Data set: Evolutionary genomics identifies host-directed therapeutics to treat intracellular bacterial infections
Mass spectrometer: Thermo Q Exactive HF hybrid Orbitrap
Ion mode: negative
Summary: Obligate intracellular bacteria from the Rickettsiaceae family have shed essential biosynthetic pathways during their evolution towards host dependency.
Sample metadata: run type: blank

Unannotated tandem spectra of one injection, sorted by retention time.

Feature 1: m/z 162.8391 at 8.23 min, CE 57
>50%: 162.8390 | <15%: 92.9956 118.9925

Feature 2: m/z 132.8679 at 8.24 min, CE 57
>50%: 132.8680 | <15%: 99.1055 115.9204 121.8381

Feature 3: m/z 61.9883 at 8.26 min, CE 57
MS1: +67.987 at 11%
>50%: 61.9883

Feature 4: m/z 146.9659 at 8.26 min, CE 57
>50%: 61.9883 | 15-50%: 102.9489 | <15%: 56.0815 64.9418 87.9252 105.9359 123.9463

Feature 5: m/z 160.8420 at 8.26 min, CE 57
>50%: 160.8421 | 15-50%: 116.9287 | <15%: 58.3601 62.6188 70.2927 70.8018 118.4571 122.2042

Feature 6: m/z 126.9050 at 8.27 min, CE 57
>50%: 126.9050 | <15%: 56.7472 69.7635 118.4471

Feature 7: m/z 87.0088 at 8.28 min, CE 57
>50%: 62.5595 87.0086

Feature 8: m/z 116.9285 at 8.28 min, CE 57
>50%: 99.9258 116.9285 | <15%: 73.0294 95.0545

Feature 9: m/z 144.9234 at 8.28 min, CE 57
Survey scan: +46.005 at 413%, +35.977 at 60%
>50%: 115.9206 | 15-50%: 61.9507 62.2185 74.5509 112.0741

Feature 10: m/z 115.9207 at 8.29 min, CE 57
>50%: 99.9258 115.9207 | <15%: 53.8316

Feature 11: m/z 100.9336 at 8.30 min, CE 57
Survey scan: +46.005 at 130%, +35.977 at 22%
>50%: 73.0982 100.9336

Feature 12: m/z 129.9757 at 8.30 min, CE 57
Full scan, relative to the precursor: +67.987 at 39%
>50%: 61.9881 | 15-50%: 68.2604 79.5416 85.0483 99.9259

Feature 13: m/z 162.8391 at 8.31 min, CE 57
>50%: 162.8391 | <15%: 54.0818 59.0137 78.0959 92.9959 118.9923 146.1254

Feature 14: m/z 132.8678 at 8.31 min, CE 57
>50%: 132.8679 | <15%: 65.6508 65.8190 107.8059 115.9211 117.1930

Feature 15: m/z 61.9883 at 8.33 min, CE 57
>50%: 61.9883

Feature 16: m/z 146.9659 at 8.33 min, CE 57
>50%: 61.9883 | 15-50%: 87.9254 102.9487 | <15%: 83.9950 117.9184

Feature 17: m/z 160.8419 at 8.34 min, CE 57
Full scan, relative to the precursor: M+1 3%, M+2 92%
>50%: 160.8421 | 15-50%: 116.9285 | <15%: 78.9671 121.7663

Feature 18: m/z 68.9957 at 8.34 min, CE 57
>50%: 68.9957

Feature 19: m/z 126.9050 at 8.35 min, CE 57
>50%: 126.9050 | <15%: 60.2911 61.4361 67.0008 68.7591 72.2928 114.7350 118.4509

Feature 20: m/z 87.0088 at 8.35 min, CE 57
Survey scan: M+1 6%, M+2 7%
>50%: 51.5093

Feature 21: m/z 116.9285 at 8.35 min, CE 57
>50%: 99.9258 116.9285 | <15%: 73.0294 100.9263

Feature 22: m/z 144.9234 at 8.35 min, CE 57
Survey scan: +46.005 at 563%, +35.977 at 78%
>50%: 115.9208 | 15-50%: 76.4572 80.9953 88.9687 118.4481

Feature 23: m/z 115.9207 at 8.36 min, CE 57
>50%: 99.9258 115.9208 | <15%: 65.4331 97.6396

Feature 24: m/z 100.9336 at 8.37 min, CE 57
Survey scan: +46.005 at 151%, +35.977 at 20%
>50%: 93.5839 100.9331 | 15-50%: 55.7365 97.7195 98.5241

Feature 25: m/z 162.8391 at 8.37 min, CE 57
>50%: 162.8392 | <15%: 59.2889 83.3109 92.9961 118.9926

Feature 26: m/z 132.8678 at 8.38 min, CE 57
>50%: 132.8679 | <15%: 78.2610 115.9202

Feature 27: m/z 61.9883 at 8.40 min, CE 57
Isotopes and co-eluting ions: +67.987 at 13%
>50%: 61.9883

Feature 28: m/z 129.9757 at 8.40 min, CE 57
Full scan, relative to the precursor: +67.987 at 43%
>50%: 61.9883 | 15-50%: 52.3245 56.0655 63.9494 68.3822 84.7003 122.5742

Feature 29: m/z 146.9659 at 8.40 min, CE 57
>50%: 61.9882 | 15-50%: 102.9486 | <15%: 64.0433 87.9255 123.9460

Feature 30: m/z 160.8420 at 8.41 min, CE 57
>50%: 160.8422 | 15-50%: 116.9286 | <15%: 86.9891 109.9571

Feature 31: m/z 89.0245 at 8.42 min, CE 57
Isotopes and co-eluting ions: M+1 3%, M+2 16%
>50%: 89.0244 | <15%: 87.4358

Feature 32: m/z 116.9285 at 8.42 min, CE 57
>50%: 99.9258 116.9285 | <15%: 51.0762 53.9748 73.0294 99.9057 100.9255 105.0398

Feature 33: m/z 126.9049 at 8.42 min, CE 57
>50%: 126.9050 | <15%: 60.0223 82.9105 99.9853

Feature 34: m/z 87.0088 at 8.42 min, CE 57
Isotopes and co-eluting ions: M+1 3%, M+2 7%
>50%: 80.1592

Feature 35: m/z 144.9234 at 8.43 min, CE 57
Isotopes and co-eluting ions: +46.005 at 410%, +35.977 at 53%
>50%: 115.9208 | 15-50%: 54.4972 | <15%: 52.8759 57.7285 58.2530 81.7165 106.6321

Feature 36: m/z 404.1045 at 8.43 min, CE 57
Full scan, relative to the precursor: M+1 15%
>50%: 61.9883 | <15%: 263.9220 268.1571 329.8444

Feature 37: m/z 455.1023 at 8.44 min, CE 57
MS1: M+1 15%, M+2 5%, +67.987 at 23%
>50%: 112.9855 | 15-50%: 68.9959 | <15%: 56.0410 303.6682 341.1094

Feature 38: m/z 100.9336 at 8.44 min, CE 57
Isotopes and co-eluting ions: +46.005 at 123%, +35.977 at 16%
>50%: 86.8732 100.9334

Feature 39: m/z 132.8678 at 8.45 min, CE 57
>50%: 132.8678 | <15%: 65.8752 66.8386 68.1401 79.5596 88.5988 88.6175 104.9226

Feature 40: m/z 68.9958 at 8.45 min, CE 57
>50%: 68.9957 | <15%: 66.6671
